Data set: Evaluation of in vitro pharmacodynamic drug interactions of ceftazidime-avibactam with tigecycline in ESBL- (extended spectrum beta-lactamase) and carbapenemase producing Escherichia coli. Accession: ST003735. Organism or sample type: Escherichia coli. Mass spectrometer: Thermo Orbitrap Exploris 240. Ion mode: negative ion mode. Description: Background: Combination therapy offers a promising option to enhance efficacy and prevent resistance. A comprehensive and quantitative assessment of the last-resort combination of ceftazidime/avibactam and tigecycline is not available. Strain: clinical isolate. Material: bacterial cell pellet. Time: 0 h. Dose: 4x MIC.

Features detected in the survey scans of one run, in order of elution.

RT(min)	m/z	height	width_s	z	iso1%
16.35	364.8900	9.7e4	124	1	25
16.37	65.0146	2.9e5	9	-	-
16.38	61.0181	1.8e6	13	-	-
16.38	116.9287	8.5e5	53	-	-
16.38	286.9122	6.1e5	129	-	-
16.38	134.8948	3.1e5	9	-	-
16.38	235.9538	2.5e5	156	-	-
16.39	208.9349	1.3e6	105	-	-
16.45	272.8835	9.9e5	107	-	-
16.45	314.9308	1.7e5	138	-	-
16.46	368.9999	1.0e5	13	-	-
16.50	134.8948	3.2e5	17	-	-
16.53	172.9581	1.0e6	11	-	-
16.54	60.0173	2.1e6	2	1	2
16.54	83.0251	6.6e5	11	-	-
16.55	116.9287	9.1e5	9	-	-
16.56	155.0020	9.8e5	68	-	-
16.56	73.0296	4.3e5	18	-	-
16.56	273.8835	2.0e5	92	-	-
16.60	61.0182	1.8e6	8	-	-
16.60	350.8614	1.6e5	82	1	27
16.66	116.9288	9.4e5	15	-	-
16.66	83.0251	7.0e5	13	-	-
16.66	65.0146	3.6e5	8	-	-
16.67	91.0302	1.3e5	76	-	-
16.68	61.0182	1.8e6	4	-	-
16.71	65.0146	3.5e5	3	-	-
16.75	61.0181	1.8e6	5	-	-
16.79	73.0297	4.3e5	16	-	-
16.81	61.0183	1.8e6	6	-	-
16.82	60.0175	2.1e6	3	1	2
16.83	83.0254	6.7e5	6	-	-
16.83	91.0305	1.3e5	5	-	-
16.87	116.9290	8.6e5	10	-	-
16.90	141.0175	1.3e6	13	-	-
16.92	61.0183	1.8e6	7	-	-
16.92	73.0298	4.1e5	3	-	-
16.93	391.9091	8.8e4	134	-	-
16.96	83.0254	6.5e5	7	-	-
16.97	75.0088	9.9e4	539	-	-
16.99	73.0298	4.1e5	3	-	-
17.00	61.0184	1.8e6	2	-	-
17.01	179.0385	2.0e5	57	-	-
17.02	141.0175	1.3e6	6	-	-
17.02	65.0148	4.0e5	19	-	-
17.03	60.0176	2.2e6	3	-	-
17.03	133.0148	1.6e6	11	-	-
17.03	116.9290	8.4e5	3	-	-
17.03	73.0298	4.2e5	3	-	-
17.07	61.0182	1.8e6	20	-	-
17.07	116.9289	7.8e5	11	-	-
17.11	83.0253	6.5e5	7	-	-
17.11	65.0147	3.7e5	9	-	-
17.14	60.0175	2.2e6	3	-	-
17.14	355.9786	1.2e5	133	-	-
17.21	172.9584	1.3e6	42	-	-
17.27	116.9287	7.4e5	22	-	-
17.28	65.0146	3.5e5	9	-	-
17.38	172.9581	1.2e6	8	-	-
17.38	154.9477	2.6e5	120	-	-
17.41	61.0182	1.7e6	3	-	-
17.41	133.0144	1.2e6	7	-	-
17.42	73.0296	4.5e5	19	-	-
17.43	65.0146	3.5e5	10	-	-
17.44	172.9581	1.2e6	7	-	-
17.45	61.0182	1.8e6	6	-	-
17.46	173.9579	1.2e5	79	-	-
17.48	89.0246	5.4e5	81	-	-
17.49	73.0296	4.3e5	10	-	-
17.53	133.0144	1.2e6	4	-	-
17.54	65.0146	4.4e5	5	-	-
17.55	83.0252	7.9e5	23	-	-
17.55	106.0412	6.5e5	3	1	5
17.55	166.9840	2.4e5	165	-	-
17.55	91.0304	1.4e5	45	-	-
17.58	61.0182	1.7e6	4	-	-
17.58	156.9911	2.7e5	55	-	-
17.59	141.0171	1.3e6	40	-	-
17.59	173.9577	1.3e5	38	-	-
17.62	256.9614	8.9e4	129	-	-
17.64	172.9580	1.3e6	40	-	-
17.64	133.0144	1.1e6	20	-	-
17.65	232.9250	4.3e5	132	-	-
17.66	73.0296	4.2e5	8	-	-
17.69	65.0146	4.2e5	6	-	-
17.70	106.0412	7.2e5	3	-	-
17.70	68.0143	2.2e5	111	-	-
17.71	201.0258	4.9e5	61	1	13
17.72	61.0182	1.7e6	6	-	-
17.72	313.9313	4.3e5	144	-	-
17.72	328.9594	1.2e5	124	-	-
17.75	166.9839	2.2e5	35	-	-
17.76	65.0146	3.7e5	8	-	-
17.79	141.0170	1.2e6	3	-	-
17.80	61.0181	1.8e6	4	-	-
17.81	60.0181	9.5e4	16	-	-
17.84	91.0302	1.3e5	17	-	-
17.89	61.0181	1.7e6	4	-	-
17.92	106.0411	6.0e5	6	-	-
17.93	61.0181	1.8e6	3	-	-
